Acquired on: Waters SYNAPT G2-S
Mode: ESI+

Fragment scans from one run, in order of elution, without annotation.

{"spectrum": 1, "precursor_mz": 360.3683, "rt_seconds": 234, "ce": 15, "peakList": {"91.056": 145, "91.127": 10, "190.142": 12, "260.081": 10, "268.305": 372, "269.255": 11, "269.304": 61, "269.312": 51, "279.141": 11, "280.219": 13, "328.966": 9, "346.170": 11, "347.125": 9, "360.369": 999}}

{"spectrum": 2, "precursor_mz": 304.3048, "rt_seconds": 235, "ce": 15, "peakList": {"58.066": 13, "65.038": 37, "91.055": 194, "128.051": 17, "151.114": 22, "212.240": 408, "213.247": 81, "237.818": 27, "250.973": 30, "273.211": 21, "280.973": 21, "288.149": 20, "293.260": 13, "304.304": 999}}

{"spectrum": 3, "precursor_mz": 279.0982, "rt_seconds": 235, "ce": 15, "peakList": {"77.040": 81, "95.008": 52, "128.064": 114, "134.099": 43, "152.065": 40, "154.080": 60, "171.039": 38, "183.038": 82, "201.050": 999, "202.054": 64, "236.840": 38, "237.111": 42, "270.719": 68, "279.096": 556}}

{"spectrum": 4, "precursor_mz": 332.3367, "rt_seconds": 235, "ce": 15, "peakList": {"91.055": 125, "92.059": 15, "240.272": 380, "241.275": 104, "332.337": 999}}

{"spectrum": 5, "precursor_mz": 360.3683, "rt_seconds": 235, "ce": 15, "peakList": {"84.080": 7, "91.056": 143, "92.060": 7, "220.173": 8, "247.886": 7, "268.304": 410, "269.308": 93, "270.307": 13, "270.316": 6, "293.747": 9, "304.155": 10, "343.247": 7, "360.368": 999}}

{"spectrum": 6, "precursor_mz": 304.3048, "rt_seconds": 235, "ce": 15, "peakList": {"68.066": 11, "91.055": 141, "92.054": 13, "92.059": 14, "93.062": 23, "206.096": 9, "212.240": 357, "214.240": 19, "248.988": 13, "251.977": 19, "258.141": 15, "274.840": 12, "291.147": 17, "304.306": 999}}

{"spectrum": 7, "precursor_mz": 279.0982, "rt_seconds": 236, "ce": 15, "peakList": {"78.043": 54, "95.004": 40, "128.063": 53, "141.074": 46, "154.074": 114, "171.039": 185, "173.052": 169, "183.039": 111, "201.049": 999, "202.051": 73, "202.057": 47, "203.054": 35, "213.042": 70, "279.097": 789}}

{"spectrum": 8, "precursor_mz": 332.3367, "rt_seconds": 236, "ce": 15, "peakList": {"58.065": 5, "91.055": 160, "92.058": 19, "208.214": 7, "240.272": 435, "241.276": 83, "306.778": 7, "332.337": 999}}

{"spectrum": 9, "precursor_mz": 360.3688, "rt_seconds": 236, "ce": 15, "peakList": {"91.055": 106, "92.056": 14, "92.060": 25, "123.923": 7, "232.127": 16, "255.835": 10, "268.304": 304, "268.768": 12, "269.307": 93, "288.092": 8, "315.114": 8, "328.990": 8, "343.019": 7, "360.369": 999}}

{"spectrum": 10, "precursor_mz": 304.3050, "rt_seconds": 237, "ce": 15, "peakList": {"91.056": 180, "92.057": 42, "160.077": 17, "162.131": 16, "175.079": 13, "178.966": 13, "196.066": 20, "202.003": 31, "212.239": 410, "213.243": 38, "230.238": 19, "249.107": 18, "276.176": 17, "304.304": 999}}

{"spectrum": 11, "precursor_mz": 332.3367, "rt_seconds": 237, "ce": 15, "peakList": {"91.055": 209, "92.059": 15, "240.273": 458, "241.276": 102, "242.278": 8, "332.337": 999}}

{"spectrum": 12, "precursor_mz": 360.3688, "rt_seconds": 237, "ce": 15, "peakList": {"91.054": 65, "136.112": 13, "138.127": 6, "193.092": 6, "227.104": 7, "247.076": 7, "268.304": 332, "269.307": 88, "270.309": 12, "273.134": 6, "328.228": 18, "330.081": 6, "343.058": 6, "360.368": 999}}

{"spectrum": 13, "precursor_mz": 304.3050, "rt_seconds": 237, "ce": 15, "peakList": {"90.108": 21, "91.055": 321, "109.080": 28, "145.101": 10, "164.924": 10, "212.236": 86, "212.242": 307, "213.243": 90, "218.103": 13, "231.248": 16, "267.006": 17, "271.964": 21, "273.174": 20, "304.305": 999}}

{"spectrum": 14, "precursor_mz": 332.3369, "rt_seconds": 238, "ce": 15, "peakList": {"58.066": 9, "91.055": 181, "240.272": 420, "241.275": 59, "332.336": 999}}

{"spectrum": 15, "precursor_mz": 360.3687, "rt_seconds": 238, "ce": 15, "peakList": {"91.055": 114, "92.059": 18, "121.072": 9, "216.210": 9, "227.162": 12, "240.273": 10, "249.939": 8, "268.304": 357, "269.309": 65, "297.685": 8, "313.263": 8, "337.070": 12, "338.798": 7, "360.369": 999}}

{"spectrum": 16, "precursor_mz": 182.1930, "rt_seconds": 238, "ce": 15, "peakList": {"55.055": 44, "98.978": 36, "101.118": 32, "136.052": 68, "156.126": 55, "166.802": 76, "176.986": 47, "178.860": 418, "182.193": 999}}

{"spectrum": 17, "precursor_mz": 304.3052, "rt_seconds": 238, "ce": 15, "peakList": {"91.056": 265, "93.059": 23, "98.087": 25, "121.065": 29, "122.061": 26, "122.937": 28, "139.059": 23, "182.967": 49, "207.147": 26, "212.239": 569, "213.243": 39, "230.253": 39, "267.002": 24, "304.303": 999}}

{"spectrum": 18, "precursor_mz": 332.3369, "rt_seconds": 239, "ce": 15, "peakList": {"58.065": 9, "91.055": 152, "92.059": 17, "240.272": 380, "241.275": 57, "332.336": 999}}

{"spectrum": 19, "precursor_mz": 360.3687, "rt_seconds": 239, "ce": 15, "peakList": {"58.065": 12, "91.054": 107, "123.119": 8, "147.116": 8, "184.116": 7, "212.841": 7, "237.095": 9, "248.203": 7, "268.304": 383, "269.307": 43, "269.867": 7, "278.907": 13, "326.155": 13, "360.368": 999}}

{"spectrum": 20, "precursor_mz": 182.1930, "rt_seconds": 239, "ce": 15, "peakList": {"83.086": 174, "99.981": 50, "100.112": 123, "100.116": 115, "137.037": 50, "137.107": 67, "139.098": 131, "165.075": 54, "182.194": 999}}

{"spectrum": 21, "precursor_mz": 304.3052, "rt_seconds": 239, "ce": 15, "peakList": {"58.065": 24, "91.055": 400, "110.086": 20, "157.058": 17, "186.093": 15, "191.006": 16, "195.118": 16, "212.241": 575, "213.244": 88, "214.251": 16, "242.080": 19, "279.345": 19, "296.192": 20, "304.303": 999}}

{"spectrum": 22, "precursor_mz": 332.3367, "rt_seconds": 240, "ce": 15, "peakList": {"65.039": 5, "91.055": 188, "92.058": 12, "95.073": 6, "240.272": 509, "241.275": 82, "242.280": 6, "320.741": 8, "332.337": 999}}

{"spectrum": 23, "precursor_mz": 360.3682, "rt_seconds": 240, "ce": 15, "peakList": {"58.066": 23, "91.055": 119, "212.848": 10, "220.099": 10, "225.138": 24, "247.724": 11, "254.171": 25, "268.301": 144, "268.306": 308, "269.304": 45, "269.310": 63, "328.977": 10, "346.264": 9, "360.368": 999}}

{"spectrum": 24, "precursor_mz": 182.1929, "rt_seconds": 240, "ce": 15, "peakList": {"83.086": 73, "98.976": 55, "100.114": 34, "121.028": 133, "126.035": 30, "142.035": 151, "154.119": 39, "155.921": 32, "182.193": 999}}

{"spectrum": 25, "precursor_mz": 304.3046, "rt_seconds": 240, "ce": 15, "peakList": {"65.039": 21, "91.055": 262, "92.058": 33, "136.088": 16, "139.911": 12, "141.073": 27, "176.032": 29, "176.081": 13, "212.239": 422, "222.938": 16, "248.997": 31, "274.941": 14, "291.145": 16, "304.305": 999}}

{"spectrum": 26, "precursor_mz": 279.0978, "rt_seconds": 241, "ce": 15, "peakList": {"106.067": 34, "124.007": 55, "125.020": 40, "127.055": 48, "128.065": 54, "152.065": 32, "171.038": 139, "173.053": 81, "174.055": 31, "183.040": 55, "201.050": 999, "201.091": 57, "202.054": 102, "279.098": 469}}

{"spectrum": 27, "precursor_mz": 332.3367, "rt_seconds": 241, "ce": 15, "peakList": {"58.066": 9, "65.039": 8, "91.055": 158, "92.058": 13, "240.273": 443, "240.730": 8, "241.276": 81, "332.337": 999}}

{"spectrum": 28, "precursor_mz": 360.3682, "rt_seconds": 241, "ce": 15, "peakList": {"91.055": 100, "92.056": 7, "160.053": 6, "206.160": 5, "234.098": 6, "239.104": 6, "255.176": 6, "268.165": 6, "268.304": 285, "269.308": 61, "270.313": 11, "277.780": 10, "319.205": 6, "360.369": 999}}

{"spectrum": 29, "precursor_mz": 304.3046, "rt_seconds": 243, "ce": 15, "peakList": {"58.065": 45, "91.055": 329, "157.066": 28, "174.106": 34, "176.964": 21, "187.040": 23, "188.054": 18, "212.240": 626, "213.245": 59, "228.083": 27, "261.114": 39, "280.811": 64, "289.231": 23, "304.305": 999}}

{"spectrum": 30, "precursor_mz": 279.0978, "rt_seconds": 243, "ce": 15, "peakList": {"128.061": 81, "137.083": 42, "145.049": 42, "147.037": 60, "154.083": 73, "171.035": 47, "173.053": 144, "174.055": 44, "183.038": 68, "201.050": 999, "202.052": 287, "203.062": 73, "221.095": 63, "279.098": 782}}

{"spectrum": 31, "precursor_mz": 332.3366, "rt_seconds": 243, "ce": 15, "peakList": {"58.067": 7, "91.055": 128, "92.057": 7, "240.273": 352, "241.276": 58, "332.337": 999}}

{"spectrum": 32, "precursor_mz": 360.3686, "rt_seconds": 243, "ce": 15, "peakList": {"91.055": 106, "94.966": 6, "96.120": 10, "137.852": 6, "195.093": 12, "216.976": 10, "265.296": 7, "268.305": 360, "269.297": 8, "269.307": 61, "277.124": 7, "353.076": 15, "353.161": 7, "360.367": 999}}

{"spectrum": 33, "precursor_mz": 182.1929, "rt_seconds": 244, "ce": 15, "peakList": {"56.048": 154, "83.086": 164, "98.098": 102, "100.114": 64, "101.113": 125, "137.107": 95, "140.039": 125, "182.194": 999}}

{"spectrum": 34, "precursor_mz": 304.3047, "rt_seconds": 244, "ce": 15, "peakList": {"58.066": 47, "65.038": 15, "91.054": 241, "127.070": 15, "132.069": 24, "136.115": 20, "178.971": 31, "212.241": 374, "213.245": 90, "222.107": 21, "223.016": 30, "236.158": 15, "250.968": 32, "304.305": 999}}

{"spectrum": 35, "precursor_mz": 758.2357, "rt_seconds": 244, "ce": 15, "peakList": {"147.067": 410, "207.035": 261, "221.091": 296, "281.050": 441, "281.056": 999, "283.052": 284, "326.970": 246, "341.024": 937, "342.021": 335, "355.072": 232, "429.098": 235, "503.125": 399, "504.118": 285, "758.231": 456}}

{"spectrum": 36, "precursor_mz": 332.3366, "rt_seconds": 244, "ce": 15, "peakList": {"58.065": 6, "91.055": 153, "92.057": 17, "240.273": 505, "241.275": 114, "242.282": 9, "332.337": 999}}

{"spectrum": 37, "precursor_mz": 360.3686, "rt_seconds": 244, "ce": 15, "peakList": {"65.039": 7, "73.047": 6, "79.056": 7, "91.055": 91, "92.058": 9, "138.059": 8, "195.097": 10, "240.268": 13, "268.304": 322, "269.307": 83, "272.842": 14, "288.127": 15, "319.150": 12, "360.369": 999}}

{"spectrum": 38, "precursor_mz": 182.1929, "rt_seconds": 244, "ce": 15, "peakList": {"83.000": 71, "98.978": 67, "100.114": 62, "164.793": 40, "168.058": 55, "182.192": 999}}

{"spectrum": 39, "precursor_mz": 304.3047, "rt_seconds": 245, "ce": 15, "peakList": {"65.042": 35, "91.054": 362, "93.064": 49, "125.025": 111, "179.003": 27, "189.089": 64, "212.241": 738, "213.244": 160, "234.057": 52, "248.991": 28, "250.970": 62, "267.006": 75, "271.101": 48, "304.305": 999}}

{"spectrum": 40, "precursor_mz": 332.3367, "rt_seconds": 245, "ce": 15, "peakList": {"91.055": 144, "92.058": 14, "240.272": 379, "241.276": 64, "332.336": 999}}

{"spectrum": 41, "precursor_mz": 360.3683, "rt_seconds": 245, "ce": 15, "peakList": {"91.056": 114, "92.058": 12, "197.911": 14, "226.770": 9, "227.894": 9, "268.304": 289, "268.916": 9, "269.309": 97, "270.314": 19, "291.107": 9, "332.050": 12, "348.763": 11, "353.175": 9, "360.369": 999}}

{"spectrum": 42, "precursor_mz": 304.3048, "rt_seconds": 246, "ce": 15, "peakList": {"91.055": 174, "92.058": 20, "115.053": 13, "134.880": 12, "187.054": 23, "212.240": 372, "213.234": 20, "213.245": 42, "218.135": 14, "231.255": 16, "249.201": 21, "250.972": 23, "279.113": 13, "304.305": 999}}

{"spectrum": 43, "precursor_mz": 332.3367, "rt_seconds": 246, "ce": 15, "peakList": {"58.065": 7, "65.039": 7, "91.055": 176, "92.060": 6, "136.113": 7, "240.272": 403, "241.275": 55, "332.337": 999}}

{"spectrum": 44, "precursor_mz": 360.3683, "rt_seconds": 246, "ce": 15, "peakList": {"58.066": 11, "91.055": 121, "92.059": 16, "174.207": 8, "220.175": 7, "226.118": 7, "257.142": 10, "262.220": 7, "268.304": 419, "268.869": 7, "269.307": 89, "327.971": 11, "328.060": 8, "360.368": 999}}

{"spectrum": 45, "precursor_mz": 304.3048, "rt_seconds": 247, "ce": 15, "peakList": {"91.055": 166, "92.059": 37, "137.082": 20, "164.922": 17, "172.092": 15, "174.052": 16, "194.075": 27, "205.022": 18, "212.241": 475, "213.242": 45, "221.157": 21, "222.939": 13, "293.092": 15, "304.305": 999}}

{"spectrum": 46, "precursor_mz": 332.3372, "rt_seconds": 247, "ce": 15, "peakList": {"91.055": 153, "92.059": 9, "122.128": 6, "129.833": 5, "202.160": 5, "240.272": 390, "241.275": 75, "270.947": 5, "324.075": 5, "332.337": 999}}

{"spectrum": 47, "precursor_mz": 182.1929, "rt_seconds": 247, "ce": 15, "peakList": {"70.065": 52, "82.063": 71, "86.114": 47, "98.095": 111, "98.978": 59, "100.113": 52, "112.061": 59, "137.110": 62, "155.119": 57, "159.834": 55, "159.977": 69, "182.193": 999}}

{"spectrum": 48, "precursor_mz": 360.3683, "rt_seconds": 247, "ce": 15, "peakList": {"68.996": 8, "91.056": 53, "92.059": 31, "101.027": 10, "120.090": 8, "191.946": 11, "268.304": 404, "269.309": 108, "290.039": 10, "296.948": 12, "318.292": 28, "342.327": 8, "352.048": 9, "360.368": 999}}

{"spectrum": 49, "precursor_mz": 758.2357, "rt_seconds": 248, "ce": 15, "peakList": {"147.068": 205, "207.032": 77, "221.088": 249, "281.055": 999, "282.059": 157, "283.053": 190, "341.023": 252, "342.025": 75, "355.077": 153, "415.043": 113, "429.096": 105, "431.096": 120, "503.118": 139, "758.237": 329}}

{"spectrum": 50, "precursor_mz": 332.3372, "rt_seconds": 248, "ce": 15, "peakList": {"91.055": 140, "92.058": 12, "240.272": 501, "241.276": 87, "242.278": 18, "332.336": 999}}

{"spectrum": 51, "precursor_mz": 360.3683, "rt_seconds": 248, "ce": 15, "peakList": {"58.067": 8, "91.055": 164, "91.060": 22, "92.058": 15, "264.983": 14, "268.305": 358, "269.309": 72, "270.309": 7, "271.316": 13, "276.080": 7, "276.700": 7, "300.240": 7, "335.335": 7, "360.370": 999}}

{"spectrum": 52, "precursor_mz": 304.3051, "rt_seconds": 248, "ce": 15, "peakList": {"58.064": 20, "65.041": 19, "91.054": 320, "92.059": 78, "121.092": 24, "200.822": 25, "212.140": 23, "212.241": 520, "213.240": 40, "213.247": 76, "245.932": 18, "248.993": 23, "281.951": 54, "304.305": 999}}

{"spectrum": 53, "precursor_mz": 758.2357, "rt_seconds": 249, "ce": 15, "peakList": {"147.068": 119, "207.035": 177, "221.088": 145, "281.056": 999, "282.057": 174, "283.055": 156, "326.975": 125, "341.023": 389, "355.076": 195, "415.045": 157, "429.096": 168, "503.116": 148, "504.118": 116, "758.234": 331}}

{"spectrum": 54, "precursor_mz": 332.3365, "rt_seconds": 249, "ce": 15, "peakList": {"91.055": 148, "92.059": 10, "240.272": 408, "241.277": 76, "332.337": 999}}

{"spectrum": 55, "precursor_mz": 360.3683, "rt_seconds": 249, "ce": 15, "peakList": {"89.062": 12, "91.054": 86, "92.058": 14, "119.086": 25, "190.214": 13, "212.239": 10, "268.305": 486, "269.309": 128, "270.258": 10, "270.307": 30, "284.989": 10, "296.726": 9, "345.339": 10, "360.369": 999}}

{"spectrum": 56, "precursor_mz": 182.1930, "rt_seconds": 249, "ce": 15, "peakList": {"55.053": 212, "83.085": 206, "84.091": 164, "98.061": 115, "98.975": 430, "100.112": 248, "120.979": 145, "142.034": 236, "150.172": 200, "160.993": 176, "165.034": 170, "182.193": 999}}

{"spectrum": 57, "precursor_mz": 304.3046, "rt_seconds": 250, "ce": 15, "peakList": {"57.897": 18, "91.056": 219, "133.066": 24, "178.971": 17, "205.123": 24, "207.912": 27, "212.242": 545, "213.244": 62, "230.249": 18, "249.226": 19, "268.985": 29, "275.044": 19, "294.973": 17, "304.304": 999}}

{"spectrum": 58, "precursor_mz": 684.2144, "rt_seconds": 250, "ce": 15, "peakList": {"147.069": 216, "207.035": 303, "221.086": 287, "222.090": 166, "267.004": 272, "281.055": 319, "341.024": 999, "342.023": 333, "343.025": 176, "355.076": 421, "356.076": 158, "429.097": 732, "431.095": 163, "684.217": 176}}

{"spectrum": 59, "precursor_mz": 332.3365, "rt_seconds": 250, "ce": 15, "peakList": {"91.055": 145, "92.059": 10, "240.272": 507, "241.276": 76, "242.279": 8, "332.337": 999}}

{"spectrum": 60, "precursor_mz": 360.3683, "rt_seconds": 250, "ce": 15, "peakList": {"91.055": 74, "132.887": 7, "132.985": 7, "154.090": 6, "178.014": 12, "193.236": 5, "195.094": 11, "268.303": 302, "269.135": 7, "269.306": 84, "301.265": 7, "337.967": 10, "356.710": 7, "360.369": 999}}

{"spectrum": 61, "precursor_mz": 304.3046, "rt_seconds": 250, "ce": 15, "peakList": {"58.066": 16, "65.036": 28, "91.055": 244, "119.999": 11, "122.061": 17, "212.240": 313, "213.244": 55, "213.249": 18, "228.105": 18, "237.801": 19, "245.884": 13, "258.101": 15, "290.180": 16, "304.305": 999}}

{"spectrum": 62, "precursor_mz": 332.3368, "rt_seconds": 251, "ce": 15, "peakList": {"58.065": 6, "65.038": 5, "91.055": 152, "92.058": 9, "225.852": 5, "240.272": 352, "241.276": 77, "242.285": 7, "332.337": 999}}

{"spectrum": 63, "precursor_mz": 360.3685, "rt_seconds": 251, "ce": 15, "peakList": {"91.055": 135, "92.059": 18, "126.951": 34, "152.850": 14, "246.908": 12, "268.304": 445, "268.798": 16, "269.308": 140, "270.306": 13, "280.902": 28, "315.089": 13, "321.049": 13, "327.971": 10, "360.368": 999}}

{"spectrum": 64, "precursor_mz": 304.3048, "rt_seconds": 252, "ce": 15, "peakList": {"58.065": 23, "59.069": 24, "91.056": 219, "91.952": 31, "104.052": 23, "175.117": 23, "212.240": 717, "213.242": 196, "218.121": 32, "238.235": 23, "247.133": 34, "250.971": 72, "289.191": 27, "304.304": 999}}

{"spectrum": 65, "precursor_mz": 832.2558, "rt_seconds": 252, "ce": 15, "peakList": {"73.048": 194, "147.067": 86, "221.087": 264, "222.086": 86, "267.004": 284, "281.056": 619, "282.056": 97, "283.267": 67, "341.022": 252, "355.076": 999, "356.079": 159, "400.987": 75, "429.100": 89, "832.259": 352}}

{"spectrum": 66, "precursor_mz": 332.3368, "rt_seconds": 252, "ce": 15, "peakList": {"58.066": 10, "65.039": 6, "91.055": 126, "92.059": 7, "240.272": 404, "241.275": 76, "332.337": 999}}

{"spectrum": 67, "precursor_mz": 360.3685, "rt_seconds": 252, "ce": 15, "peakList": {"58.064": 9, "91.055": 116, "92.058": 7, "207.760": 8, "212.242": 8, "268.303": 380, "269.306": 102, "276.938": 10, "282.315": 10, "322.813": 11, "322.898": 8, "339.728": 10, "343.034": 7, "360.368": 999}}

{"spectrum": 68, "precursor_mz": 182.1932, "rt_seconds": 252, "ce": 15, "peakList": {"82.999": 98, "100.114": 84, "102.970": 162, "121.078": 76, "165.108": 102, "182.190": 806, "182.196": 999}}

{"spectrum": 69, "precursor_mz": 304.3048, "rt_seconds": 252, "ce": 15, "peakList": {"83.085": 12, "91.054": 184, "92.058": 41, "132.071": 12, "146.005": 29, "146.097": 32, "149.108": 13, "153.104": 21, "189.165": 13, "212.241": 366, "213.241": 39, "222.110": 25, "265.027": 14, "304.304": 999}}

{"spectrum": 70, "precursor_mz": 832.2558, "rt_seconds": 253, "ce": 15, "peakList": {"147.067": 192, "221.087": 231, "221.091": 127, "267.006": 88, "281.056": 467, "282.057": 183, "283.052": 102, "326.968": 126, "341.026": 114, "355.076": 999, "356.075": 254, "357.072": 125, "429.096": 221, "832.258": 280}}

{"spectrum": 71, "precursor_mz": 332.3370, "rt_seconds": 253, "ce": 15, "peakList": {"58.066": 8, "65.039": 6, "91.055": 146, "92.058": 16, "95.900": 5, "240.273": 371, "241.276": 80, "332.337": 999}}

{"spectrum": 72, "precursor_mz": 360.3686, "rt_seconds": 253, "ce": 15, "peakList": {"91.055": 81, "92.058": 12, "117.908": 9, "134.099": 12, "142.016": 9, "226.263": 11, "268.304": 537, "269.179": 13, "269.307": 139, "270.301": 8, "324.069": 15, "343.028": 8, "351.329": 9, "360.369": 999}}

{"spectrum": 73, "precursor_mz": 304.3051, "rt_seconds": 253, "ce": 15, "peakList": {"58.066": 16, "68.967": 24, "84.083": 46, "85.102": 13, "91.056": 379, "92.058": 18, "212.240": 455, "213.244": 71, "217.187": 13, "225.257": 26, "236.234": 35, "270.194": 26, "288.235": 14, "304.305": 999}}

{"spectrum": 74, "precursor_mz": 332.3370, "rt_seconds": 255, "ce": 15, "peakList": {"58.065": 9, "91.055": 176, "92.059": 12, "240.272": 396, "241.276": 99, "242.283": 7, "332.337": 999}}

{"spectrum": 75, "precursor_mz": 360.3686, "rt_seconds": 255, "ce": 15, "peakList": {"65.068": 8, "91.055": 106, "92.058": 7, "194.084": 7, "206.965": 6, "212.022": 6, "268.304": 363, "268.828": 7, "269.306": 50, "269.315": 18, "291.820": 6, "313.115": 7, "316.019": 6, "360.369": 999}}

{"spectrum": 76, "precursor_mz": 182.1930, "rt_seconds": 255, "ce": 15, "peakList": {"55.055": 56, "81.070": 94, "83.087": 136, "100.112": 156, "110.077": 47, "146.082": 121, "155.120": 103, "156.082": 91, "182.193": 999}}

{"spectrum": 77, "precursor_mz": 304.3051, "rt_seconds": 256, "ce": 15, "peakList": {"91.055": 222, "134.061": 30, "147.095": 19, "149.983": 40, "212.241": 464, "213.244": 130, "220.157": 29, "243.136": 22, "266.955": 17, "277.135": 19, "285.297": 24, "287.194": 24, "289.273": 19, "304.305": 999}}

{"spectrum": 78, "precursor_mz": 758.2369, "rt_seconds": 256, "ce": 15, "peakList": {"207.036": 146, "221.087": 276, "281.055": 999, "282.058": 295, "283.056": 184, "326.972": 166, "341.022": 555, "355.072": 197, "356.078": 120, "415.045": 273, "429.091": 196, "503.114": 289, "505.119": 118, "758.236": 401}}

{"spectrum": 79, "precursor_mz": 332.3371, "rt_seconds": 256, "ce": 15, "peakList": {"91.055": 147, "92.059": 10, "240.273": 479, "241.275": 78, "332.337": 999}}

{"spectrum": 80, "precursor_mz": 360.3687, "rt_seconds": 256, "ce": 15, "peakList": {"58.065": 13, "91.055": 154, "126.129": 9, "165.139": 13, "209.801": 10, "214.054": 8, "268.303": 322, "269.231": 10, "269.307": 96, "310.168": 11, "313.087": 19, "343.015": 8, "343.395": 24, "360.369": 999}}

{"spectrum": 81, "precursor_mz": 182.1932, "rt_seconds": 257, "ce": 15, "peakList": {"69.045": 48, "83.086": 65, "84.089": 59, "93.987": 62, "99.981": 54, "100.114": 119, "111.092": 40, "112.934": 80, "140.037": 57, "155.063": 54, "164.075": 43, "182.192": 999}}

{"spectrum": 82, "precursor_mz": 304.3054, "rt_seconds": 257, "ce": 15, "peakList": {"58.065": 20, "91.055": 289, "111.066": 38, "149.859": 58, "162.077": 33, "212.241": 736, "212.850": 25, "213.245": 124, "222.937": 22, "242.283": 21, "249.995": 27, "267.002": 23, "290.217": 63, "304.307": 999}}

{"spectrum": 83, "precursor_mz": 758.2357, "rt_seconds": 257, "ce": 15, "peakList": {"207.033": 178, "221.086": 139, "281.056": 999, "282.056": 160, "283.049": 154, "326.974": 175, "341.025": 483, "342.025": 128, "355.075": 205, "415.044": 197, "429.093": 178, "503.116": 145, "504.112": 124, "758.236": 453}}

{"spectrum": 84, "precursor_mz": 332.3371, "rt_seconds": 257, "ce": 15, "peakList": {"65.038": 10, "91.055": 128, "92.059": 6, "240.272": 384, "241.277": 70, "332.337": 999}}

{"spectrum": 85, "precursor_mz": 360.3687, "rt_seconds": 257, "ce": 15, "peakList": {"91.055": 160, "92.060": 7, "170.099": 7, "268.304": 420, "268.819": 8, "268.865": 9, "269.308": 74, "278.179": 10, "300.245": 9, "308.308": 6, "327.975": 6, "328.970": 7, "360.369": 999}}

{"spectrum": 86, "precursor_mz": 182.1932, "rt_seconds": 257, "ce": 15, "peakList": {"55.055": 44, "83.085": 58, "95.062": 74, "100.113": 72, "100.118": 42, "171.109": 61, "182.192": 999}}

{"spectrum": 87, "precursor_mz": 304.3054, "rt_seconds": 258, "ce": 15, "peakList": {"58.066": 20, "91.055": 221, "92.059": 43, "110.073": 24, "212.241": 393, "213.246": 117, "222.938": 68, "228.128": 17, "238.888": 24, "240.946": 27, "267.001": 17, "267.009": 23, "297.703": 36, "304.305": 999}}

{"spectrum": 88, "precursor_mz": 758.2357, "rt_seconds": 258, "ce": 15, "peakList": {"73.047": 111, "147.068": 383, "221.086": 201, "221.092": 133, "281.056": 999, "282.055": 232, "282.061": 92, "341.023": 531, "355.075": 149, "415.042": 196, "429.094": 198, "430.096": 98, "503.123": 136, "758.235": 364}}

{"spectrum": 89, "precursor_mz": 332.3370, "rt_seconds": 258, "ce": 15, "peakList": {"65.040": 6, "91.055": 153, "92.059": 19, "149.889": 8, "240.273": 430, "241.275": 63, "242.279": 7, "332.337": 999}}

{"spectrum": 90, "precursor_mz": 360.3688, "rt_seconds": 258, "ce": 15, "peakList": {"91.054": 109, "92.060": 27, "93.061": 7, "121.105": 11, "134.879": 14, "268.304": 378, "268.859": 8, "269.305": 63, "283.168": 8, "293.859": 18, "316.147": 8, "327.975": 13, "338.269": 10, "360.368": 999}}

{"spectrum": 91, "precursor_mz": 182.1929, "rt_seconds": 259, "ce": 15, "peakList": {"63.907": 54, "95.061": 39, "100.114": 86, "105.956": 54, "165.103": 98, "167.156": 64, "182.193": 999}}
